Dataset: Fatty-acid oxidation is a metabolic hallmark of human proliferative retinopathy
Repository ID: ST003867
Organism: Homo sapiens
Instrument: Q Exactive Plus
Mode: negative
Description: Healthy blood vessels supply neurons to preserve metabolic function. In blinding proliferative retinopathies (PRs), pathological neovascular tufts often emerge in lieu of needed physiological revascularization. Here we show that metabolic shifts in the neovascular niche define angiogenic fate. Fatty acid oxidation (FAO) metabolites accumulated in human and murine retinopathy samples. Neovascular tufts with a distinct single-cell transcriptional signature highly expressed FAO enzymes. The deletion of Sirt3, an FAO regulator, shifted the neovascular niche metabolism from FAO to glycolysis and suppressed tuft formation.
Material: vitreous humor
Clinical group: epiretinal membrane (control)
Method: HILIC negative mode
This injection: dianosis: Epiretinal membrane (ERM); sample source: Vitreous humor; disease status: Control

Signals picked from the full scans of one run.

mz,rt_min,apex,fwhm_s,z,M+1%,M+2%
83.014,2.16,2.4e5,2,-,-,-
131.035,2.17,1.2e6,3,-,-,-
95.980,2.17,1.6e5,5,-,-,-
76.970,2.17,1.3e6,1,-,-,-
492.286,2.17,1.5e5,20,-,-,-
123.012,2.18,8.5e5,3,-,-,-
148.991,2.18,2.7e5,3,-,-,-
212.061,2.20,2.6e5,2,-,-,-
90.986,2.20,9.0e5,10,-,-,-
143.035,2.21,1.4e6,3,-,-,-
153.031,2.22,8.0e5,10,1,8,-
244.066,2.22,8.9e5,9,-,-,-
142.020,2.22,7.0e5,4,-,-,-
241.093,2.23,2.5e5,7,-,-,-
141.021,2.23,1.6e5,9,-,-,-
115.921,2.23,1.9e5,16,-,-,-
187.977,2.23,1.5e5,14,-,-,-
168.963,2.24,1.4e6,6,-,-,-
119.035,2.24,1.1e6,3,-,-,-
119.017,2.24,1.0e6,6,-,-,-
123.012,2.24,9.5e5,4,-,-,-
175.035,2.24,3.6e5,8,-,-,-
212.061,2.24,2.6e5,6,-,-,-
169.963,2.25,1.6e5,11,-,-,-
143.035,2.26,5.8e5,6,-,-,-
299.063,2.26,5.2e5,29,-,-,-
199.171,2.26,1.6e5,37,-,-,-
127.001,2.26,8.1e5,6,-,-,-
182.979,2.26,1.5e5,11,-,-,-
175.037,2.27,2.9e5,5,-,-,-
168.963,2.27,1.4e6,20,-,-,-
100.934,2.27,1.1e6,4,-,-,-
110.993,2.27,1.8e5,17,-,-,-
247.041,2.27,6.7e5,23,-,-,-
330.998,2.27,2.3e5,15,-,-,-
128.072,2.27,2.2e5,10,-,-,-
71.014,2.28,6.7e5,3,-,-,-
254.961,2.28,2.8e5,13,-,-,-
212.092,2.28,1.7e5,8,-,-,-
142.020,2.28,7.2e5,10,-,-,-
